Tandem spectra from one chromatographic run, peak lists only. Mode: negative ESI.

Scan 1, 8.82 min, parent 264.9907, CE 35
strong (>30%): 68.9953 112.9849 116.9951 128.9951 178.9918 216.9881 244.9834
medium (5-30%): 92.9952 96.9596 99.9254 108.9901 116.9280 130.9916 132.9901 140.9951 176.9960 185.0011 264.9897

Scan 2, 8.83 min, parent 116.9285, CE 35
strong (>30%): 99.9252 116.9279
weak (<5%): 73.0290

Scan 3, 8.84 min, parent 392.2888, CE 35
strong (>30%): 392.2878
medium (5-30%): 68.9953 94.9944 112.9849
weak (<5%): 92.9952 128.9962 132.9900 142.9920 144.9911 174.9553 176.9966 178.9919 180.9901 200.9958 216.9892 221.0020 228.9902 248.9972

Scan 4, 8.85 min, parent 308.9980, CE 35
strong (>30%): 204.9883
medium (5-30%): 68.9953 92.9952 99.0081 112.9850 116.9951 128.9959 152.9958 154.9918 173.0013 182.9866 200.9963 202.9925 224.9948
weak (<5%): 132.9901 135.0056 209.1542 228.9905

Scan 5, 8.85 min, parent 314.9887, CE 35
strong (>30%): 68.9953 112.9850
medium (5-30%): 130.9919
weak (<5%): 59.0134 87.0084 108.9903 116.9951 128.9957 132.9902 140.9951 171.0053 178.9920 180.9887 190.9915 206.9865 210.9979 234.9814 254.9876

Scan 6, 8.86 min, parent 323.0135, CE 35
strong (>30%): 178.9917 198.9978 219.0039
medium (5-30%): 68.9953 92.9952 102.9329 112.9850 116.9951 128.9952 146.9604 166.9918 174.9551 194.9865 214.9923 216.9883 222.9813 239.0101 262.9931

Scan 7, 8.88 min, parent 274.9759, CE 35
strong (>30%): 92.9952
medium (5-30%): 68.9953 130.9918 158.9867
weak (<5%): 108.9900 116.9955 120.9900 128.9957 140.9952 142.9918 166.9921 174.9814 178.9917 206.9863 208.9831 274.9749

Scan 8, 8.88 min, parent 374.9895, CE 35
strong (>30%): 68.9953 92.9952 112.9850 144.9911
medium (5-30%): 94.9944 108.9900 128.9961 130.9919 142.9919 146.9868 154.9918 170.9866 178.9922 190.9922 192.9887 202.9916 218.9866 228.9893

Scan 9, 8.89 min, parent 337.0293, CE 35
strong (>30%): 68.9952 92.9952 96.9690 112.9850 116.9951 140.9951 152.9954 166.9919 173.0011 188.9967 190.9918 193.0073 204.9882 213.0133 228.9886 232.9832 256.9832
medium (5-30%): 78.9585

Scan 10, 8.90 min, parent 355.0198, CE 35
strong (>30%): 190.9917 210.9976 231.0039
medium (5-30%): 68.9953 92.9951 108.9900 112.9848 116.9952 128.9959 140.9950 154.9917 178.9919 204.9883 206.9865 226.9923 228.9882 251.0099 266.9852

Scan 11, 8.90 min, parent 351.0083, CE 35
strong (>30%): 78.9585
medium (5-30%): 140.9950 178.9917 198.9980 206.9864 216.9883 226.9928 246.9988
weak (<5%): 68.9953 92.9953 108.9900 116.9951 128.9953 154.9919 166.9918 187.0168 202.9919 214.9921

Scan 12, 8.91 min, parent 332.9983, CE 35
strong (>30%): 92.9951 108.9901 116.9278 116.9951 128.9954 132.9899 140.9951 161.0012 178.9917 181.0073 186.9980 188.9961 206.9861 209.0018 216.9883 229.0083 244.9831 272.9780

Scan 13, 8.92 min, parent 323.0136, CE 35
strong (>30%): 92.9952 178.9917 198.9979 216.9883 219.0040
medium (5-30%): 68.9953 102.9330 116.9951 128.9950 146.9603 154.9917 166.9916 174.9551 194.9864 214.9917 222.9820 242.9873 282.9803

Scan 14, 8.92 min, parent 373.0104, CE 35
strong (>30%): 68.9953 92.9952 112.9849 178.9918 228.9885 248.9950
medium (5-30%): 94.9944 108.9900 128.9958 140.9951 146.9870 198.9982 206.9866 216.9888 244.9829 264.9897 266.9846 269.0010

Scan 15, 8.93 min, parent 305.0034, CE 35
strong (>30%): 154.9918 178.9918 216.9884 244.9834 264.9894
medium (5-30%): 68.9953 92.9952 108.9901 116.9951 128.9952 140.9952 161.0012 181.0075 192.9885 194.9865 197.0017 201.0142 220.9834

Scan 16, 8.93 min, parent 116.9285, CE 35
strong (>30%): 99.9252 116.9279
weak (<5%): 73.0290

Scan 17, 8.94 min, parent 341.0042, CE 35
strong (>30%): 216.9883 236.9946
medium (5-30%): 68.9953 92.9952 94.9943 102.9329 112.9849 116.9952 128.9957 130.9917 132.9898 154.9919 166.9917 170.9867 185.0015 186.9982 204.9883 252.9888

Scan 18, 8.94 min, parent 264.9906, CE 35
strong (>30%): 68.9952 112.9849 116.9951 128.9950 178.9919 216.9882 244.9836 264.9891
medium (5-30%): 92.9952 96.9595 99.9253 106.9260 130.9919 140.9952 156.9899 166.9919 176.9959 194.9869

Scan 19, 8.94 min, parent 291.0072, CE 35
strong (>30%): 92.9952 100.9330 108.9900 116.9951 154.9917 166.9917 186.9979
medium (5-30%): 68.9954 132.9900 140.9953 142.9921 164.9951 174.9983 202.9916 204.9884 207.0041 222.9987 250.9921

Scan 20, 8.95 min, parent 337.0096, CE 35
strong (>30%): 68.9953 92.9951 96.9691 112.9850 116.9951 140.9952 152.9955 154.9919 166.9918 173.0012 190.9917 193.0073 204.9885 213.0135 228.9885 232.9832 248.9948 256.9835

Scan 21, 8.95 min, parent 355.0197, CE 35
strong (>30%): 190.9917 210.9977 231.0041
medium (5-30%): 68.9953 92.9952 108.9900 112.9849 116.9951 128.9958 140.9951 154.9917 178.9917 204.9886 206.9868 228.9888 251.0100 266.9854 274.9936

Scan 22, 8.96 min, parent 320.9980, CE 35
strong (>30%): 78.9586 92.9952 116.9951 216.9884
medium (5-30%): 68.9953 96.9691 102.9995 116.9279 128.9955 138.8906 142.9919 164.9958 166.9917 170.9867 197.0019 204.9884 232.9832 236.9948

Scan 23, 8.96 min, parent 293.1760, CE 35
strong (>30%): 220.1458 221.1536 236.1044
medium (5-30%): 71.0134 177.0913 192.1147 205.1223
weak (<5%): 59.0134 68.9954 92.9952 116.9951 140.9952 164.0834 166.9922 178.9922 185.0012 218.0937 293.1752

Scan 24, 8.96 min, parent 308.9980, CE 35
strong (>30%): 80.9647 90.9854
medium (5-30%): 63.9620 178.9648 204.9883
weak (<5%): 64.9698 68.9953 71.0134 79.9569 84.0211 92.9952 116.9950 127.1121 129.1278 134.9749 154.9919 179.1069 224.9947

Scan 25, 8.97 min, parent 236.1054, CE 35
strong (>30%): 101.9404 102.9482
medium (5-30%): 44.9977 56.9428 57.9507 58.9585 145.9300 148.0522 177.0912 192.1145 236.1042
weak (<5%): 87.9248 88.9327 92.9952 100.9327 104.9951 106.9433 146.9377

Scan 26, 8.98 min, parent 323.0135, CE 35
strong (>30%): 92.9952 178.9918 198.9978 216.9883 219.0040
medium (5-30%): 68.9953 102.9329 108.9900 116.9952 128.9953 146.9605 154.9919 166.9917 174.9552 194.9864 214.9919 234.9978 282.9800

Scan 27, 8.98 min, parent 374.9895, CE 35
strong (>30%): 68.9953 112.9850
medium (5-30%): 92.9952 94.9944 108.9900 118.9920 128.9960 130.9919 144.9910 146.9867 154.9919 170.9867 178.9920 192.9884 218.9870 228.9888 250.9929 266.9861

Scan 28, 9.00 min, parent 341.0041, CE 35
strong (>30%): 216.9889 236.9953
medium (5-30%): 68.9954 92.9953 102.9331 104.9953 112.9851 116.9953 130.9921 132.9902 152.9962 164.9960 166.9922 170.9870 194.9871 204.9892 212.9962 254.9859

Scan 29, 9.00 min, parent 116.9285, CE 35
strong (>30%): 99.9252 116.9279
weak (<5%): 73.0290

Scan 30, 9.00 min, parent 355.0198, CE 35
strong (>30%): 190.9922 210.9984 231.0047
medium (5-30%): 68.9954 92.9954 108.9903 112.9851 116.9953 140.9953 154.9921 178.9922 204.9891 206.9872 228.9890 251.0109 254.9877 266.9861 294.9811

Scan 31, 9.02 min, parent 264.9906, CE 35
strong (>30%): 68.9953 99.9253 112.9849 116.9952 128.9951 178.9915 216.9883 244.9829 264.9896
medium (5-30%): 96.9596 116.9280 130.9921 140.9955 154.9921 174.8630 176.9956 197.0011 205.0071

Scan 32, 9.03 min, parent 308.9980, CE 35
strong (>30%): 80.9647 90.9854
medium (5-30%): 63.9620 152.0835 178.9647 204.9883
weak (<5%): 64.9698 71.0134 79.9569 84.0212 92.9952 116.9951 127.1122 129.1277 154.9918 209.1537 224.9947 227.1278

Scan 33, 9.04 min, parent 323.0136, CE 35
strong (>30%): 92.9952 116.9951 166.9918 178.9918 198.9979 216.9883 219.0041 282.9797
medium (5-30%): 68.9953 78.9586 102.9330 108.9901 128.9953 146.9605 174.9551 214.9923 234.9983 254.9853

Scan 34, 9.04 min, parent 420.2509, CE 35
strong (>30%): 112.9850 374.2433
medium (5-30%): 68.9953 92.9952 94.9944 128.9960 144.9908 146.9869 154.9918 178.9925 216.9886 228.9886 244.9835 248.9951 256.9833 264.9884 266.9846 276.9890

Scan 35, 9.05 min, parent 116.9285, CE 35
strong (>30%): 99.9252 116.9279
weak (<5%): 73.0290

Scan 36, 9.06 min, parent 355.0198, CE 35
strong (>30%): 154.9918 190.9917 210.9977 231.0040
medium (5-30%): 92.9952 108.9900 116.9951 132.9900 140.9950 178.9917 198.9814 204.9885 218.9873 228.9883 251.0106 266.9851 274.9931 294.9799

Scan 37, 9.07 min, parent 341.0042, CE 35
strong (>30%): 102.9331 216.9889 236.9953
medium (5-30%): 68.9953 92.9953 103.9310 116.9953 118.8942 128.9960 132.9901 152.9965 166.9921 170.9871 185.0021 186.9985 194.9868 232.9844 300.9905

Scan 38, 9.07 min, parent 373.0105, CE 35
strong (>30%): 178.9919 228.9885 248.9947
medium (5-30%): 68.9953 92.9952 108.9901 112.9849 116.9951 128.9958 170.9868 198.9979 206.9870 216.9886 244.9830 264.9888 269.0008 292.9839 312.9902

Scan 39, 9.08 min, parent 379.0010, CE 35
strong (>30%): 68.9953 92.9951 112.9849
medium (5-30%): 78.9585 94.9943 116.9952 130.9919 132.9900 174.9552 202.9919 215.0115 230.9864 234.9975 250.9922 254.9862 255.0041 311.1680 318.9803

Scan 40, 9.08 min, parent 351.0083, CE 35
strong (>30%): 108.9901 116.9951 140.9951 166.9918 178.9917 194.9866 198.9980 206.9863 216.9882 226.9928 244.9833 246.9988
medium (5-30%): 92.9952 128.9952 132.9901 154.9918 187.0166 214.9923

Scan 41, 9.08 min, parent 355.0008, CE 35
strong (>30%): 190.9917 210.9977 228.9884 231.0040
medium (5-30%): 68.9953 92.9952 108.9900 116.9951 132.9899 140.9951 154.9918 178.9918 204.9886 216.9885 226.9925 251.0103 266.9855 294.9802

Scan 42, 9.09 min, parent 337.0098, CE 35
strong (>30%): 92.9952 116.9951 154.9919 166.9916 173.0011 186.9980 190.9921 193.0072 204.9884 213.0135 228.9886 232.9833 248.9946 256.9831 276.9892 296.9961
medium (5-30%): 96.9690 140.9952

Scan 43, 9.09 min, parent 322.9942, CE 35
strong (>30%): 92.9952 116.9951 178.9917 198.9979 216.9882 219.0041
medium (5-30%): 68.9954 102.9329 128.9955 146.9605 154.9919 166.9919 174.9553 192.9886 214.9920 234.9980 254.9858 282.9796

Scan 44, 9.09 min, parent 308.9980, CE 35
strong (>30%): 80.9647 90.9854 204.9883
medium (5-30%): 63.9620 92.9952 152.0834 154.9918 178.9647 224.9944
weak (<5%): 68.9953 99.0083 116.9951 127.1123 192.9889 200.9960 209.1547 240.9886 268.9831

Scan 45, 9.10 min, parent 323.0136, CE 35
strong (>30%): 92.9952 116.9951 146.9605 166.9917 178.9917 198.9979 216.9883 219.0039 282.9798
medium (5-30%): 68.9953 102.9329 154.9918 174.9554 192.9889 214.9919 234.9982 254.9853 262.9928

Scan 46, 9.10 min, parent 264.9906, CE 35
strong (>30%): 68.9953 99.9252 112.9850 116.9950 128.9950 178.9917 216.9882 244.9833
medium (5-30%): 92.9954 96.9595 106.9258 108.9904 116.9277 176.9958 197.0019 204.9910 224.9969 264.9893

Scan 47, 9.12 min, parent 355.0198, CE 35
strong (>30%): 108.9900 190.9917 210.9978 228.9883 231.0039 266.9852
medium (5-30%): 68.9953 92.9952 112.9849 116.9951 140.9951 154.9918 178.9918 192.9884 204.9884 216.9886 251.0106 294.9794

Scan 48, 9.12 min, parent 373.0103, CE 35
strong (>30%): 228.9884 248.9946
medium (5-30%): 68.9953 83.9304 92.9952 112.9849 116.9952 128.9959 132.9898 170.9865 178.9917 198.9980 216.9887 226.9927 244.9833 264.9885 266.9854 269.0008

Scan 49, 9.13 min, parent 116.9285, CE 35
strong (>30%): 99.9252 116.9279
weak (<5%): 73.0290 100.9253

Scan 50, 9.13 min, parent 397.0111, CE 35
strong (>30%): 68.9953 102.9330 112.9850 146.9227
medium (5-30%): 96.9595 103.9308 147.9205 149.9362 154.9919 185.0017 192.9889 202.9918 205.0073 212.9960 233.0019 240.9886 253.0084 268.9830

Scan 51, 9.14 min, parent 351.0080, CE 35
strong (>30%): 116.9951 140.9951 178.9918 198.9980 206.9864 216.9881 226.9927 246.9987
medium (5-30%): 92.9952 108.9901 132.9899 154.9918 166.9916 187.0167 194.9865 214.9921 244.9833 270.9987

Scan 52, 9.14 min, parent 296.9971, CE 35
strong (>30%): 68.9953 112.9850 116.9951 132.9899 140.9950 190.9915 228.9882 248.9945 256.9834 276.9895 296.9952
medium (5-30%): 92.9953 108.9904 161.0016 178.9918 188.9957 209.0025 257.0037

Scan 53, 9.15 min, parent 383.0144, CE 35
strong (>30%): 68.9953 92.9952 108.9901 116.9952 166.9917 178.9920 190.9917 210.9982 214.9920 218.9864 226.9928 228.9885 234.9979 238.9928 256.9833 258.9987 262.9927 266.9854

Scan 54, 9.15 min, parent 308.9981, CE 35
strong (>30%): 90.9854 204.9884
medium (5-30%): 63.9621 68.9956 80.9647 92.9952 108.9902 116.9951 146.9867 152.0836 154.9917 178.9651 200.9959 224.9946 228.9892 240.9884 248.9965 268.9836

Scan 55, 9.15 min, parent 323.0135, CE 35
strong (>30%): 78.9585 92.9952 146.9604 178.9917 198.9978 216.9882 219.0040 282.9798
medium (5-30%): 68.9953 96.9690 102.9329 116.9950 166.9917 174.9554 214.9915 254.9852 262.9929 282.9985

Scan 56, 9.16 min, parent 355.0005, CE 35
strong (>30%): 190.9917 210.9977 228.9884 231.0040 266.9851
medium (5-30%): 68.9953 92.9952 108.9900 112.9850 116.9951 140.9951 154.9919 178.9918 216.9883 244.9828 251.0102 274.9929 294.9800

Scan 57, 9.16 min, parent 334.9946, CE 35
strong (>30%): 92.9952 108.9900 116.9952 132.9899 140.9951 142.9917 154.9921 170.9867 178.9916 182.9868 190.9917 210.9980 216.9883 226.9919 228.9884 231.0040 266.9854 294.9800

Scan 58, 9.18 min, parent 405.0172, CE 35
strong (>30%): 112.9850 240.9885 260.9946 281.0007
medium (5-30%): 68.9953 92.9952 94.9944 108.9900 116.9951 128.9960 190.9920 210.9981 228.9891 254.9856 256.9836 284.9784 304.9838 324.9900

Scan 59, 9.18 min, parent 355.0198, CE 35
strong (>30%): 190.9917 210.9978 228.9884 231.0040 266.9850
medium (5-30%): 92.9952 108.9901 112.9850 116.9952 140.9951 154.9918 175.8611 178.9918 204.9884 216.9883 251.0101 294.9803 314.9865

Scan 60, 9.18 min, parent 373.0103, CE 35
strong (>30%): 228.9883 248.9946
medium (5-30%): 68.9953 83.9304 92.9952 108.9901 112.9849 116.9951 132.9901 154.9917 170.9867 178.9918 216.9886 226.9923 244.9835 264.9886 266.9847 269.0009

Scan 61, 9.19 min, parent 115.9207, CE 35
strong (>30%): 99.9252 115.9201
weak (<5%): 41.9982 42.9149 72.0451 74.0243 83.9305 113.0125

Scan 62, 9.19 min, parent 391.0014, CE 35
strong (>30%): 68.9953 92.9952 108.9901 112.9849 116.9951 128.9960 144.9909 146.9604 146.9868 154.9920 162.9982 174.9551 178.9919 214.9921 216.9884 244.9835 262.9924 266.9854

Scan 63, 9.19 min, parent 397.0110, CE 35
strong (>30%): 68.9953 96.9595 102.9330 112.9850 130.9919 146.9226 194.9875 233.0021
medium (5-30%): 92.9952 147.9205 149.9359 178.9918 180.9887 205.0076 212.9959 240.9885 253.0083 268.9830

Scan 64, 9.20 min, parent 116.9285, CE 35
strong (>30%): 99.9252 116.9279
weak (<5%): 73.0290

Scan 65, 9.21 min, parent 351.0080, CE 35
strong (>30%): 92.9952 108.9901 116.9951 140.9951 166.9919 178.9918 198.9978 206.9864 216.9884 226.9928 246.9986
medium (5-30%): 132.9899 154.9921 186.9979 187.0169 194.9866 204.9884 244.9837

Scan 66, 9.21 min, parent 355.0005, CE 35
strong (>30%): 190.9917 210.9978 228.9884 231.0040 266.9850
medium (5-30%): 68.9953 92.9952 116.9951 140.9952 154.9918 178.9919 186.9979 204.9882 216.9885 251.0100 274.9929 294.9801 314.9867

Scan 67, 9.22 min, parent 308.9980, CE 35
strong (>30%): 204.9884
medium (5-30%): 68.9954 80.9647 90.9854 92.9952 104.9533 116.9951 129.8786 152.9960 154.9920 182.9872 224.9949 228.9891 229.0068 240.9880 248.9963 268.9835
weak (<5%): 192.9887

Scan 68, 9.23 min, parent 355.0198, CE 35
strong (>30%): 190.9917 210.9977 228.9884 231.0040 266.9852
medium (5-30%): 68.9953 92.9952 116.9951 140.9952 154.9920 178.9918 186.9980 204.9885 248.9945 251.0101 274.9929 294.9798 314.9865

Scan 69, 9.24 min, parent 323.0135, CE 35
strong (>30%): 78.9586 96.9690
medium (5-30%): 92.9952 146.9605 178.9917 198.9978 216.9883 219.0040
weak (<5%): 102.9329 116.9951 154.9918 166.9916 174.9552 214.9915 234.9977 254.9852 262.9928 282.9807

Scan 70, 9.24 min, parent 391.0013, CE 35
strong (>30%): 68.9953 92.9952 108.9901 112.9850 116.9952 128.9960 142.9921 146.9869 154.9917 166.9921 170.9866 174.9554 178.9917 182.9866 190.9921 216.9885 244.9834 266.9852

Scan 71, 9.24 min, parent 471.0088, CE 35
strong (>30%): 68.9953 94.9945 96.9595 112.9850
medium (5-30%): 92.9953 108.9901 116.9280 130.9919 144.9909 146.9870 152.9962 170.9868 182.9865 228.9888 240.9884 266.9856 278.9857 302.9867

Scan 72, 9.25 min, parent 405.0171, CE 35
strong (>30%): 92.9951 112.9849 240.9885 260.9945 281.0007
medium (5-30%): 68.9953 94.9942 108.9899 128.9960 170.9867 218.9864 228.9888 238.9926 256.9838 276.9885 278.9850 304.9842 324.9902

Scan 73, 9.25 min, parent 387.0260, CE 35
strong (>30%): 202.9915 222.9978 243.0041 263.0102
medium (5-30%): 68.9953 87.0083 92.9952 108.9900 112.9849 116.9951 136.8938 137.8916 216.9882 240.9884 266.9871 278.9853 286.9928 306.9801

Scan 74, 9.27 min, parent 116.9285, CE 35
strong (>30%): 99.9252 116.9279
weak (<5%): 73.0290 100.9253

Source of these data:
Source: Homo sapiens
Instrument: Thermo Orbitrap Fusion Lumos Tribrid
Sample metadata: time: day 28 after CAR T infusion; treatment: CD19 CAR T cell therapy; material: bone marrow serum; clinical group: leukemia, short-term responder to CD19 CAR T therapy; method: reversed-phase negative; sample source: Bone marrow serum
Dataset: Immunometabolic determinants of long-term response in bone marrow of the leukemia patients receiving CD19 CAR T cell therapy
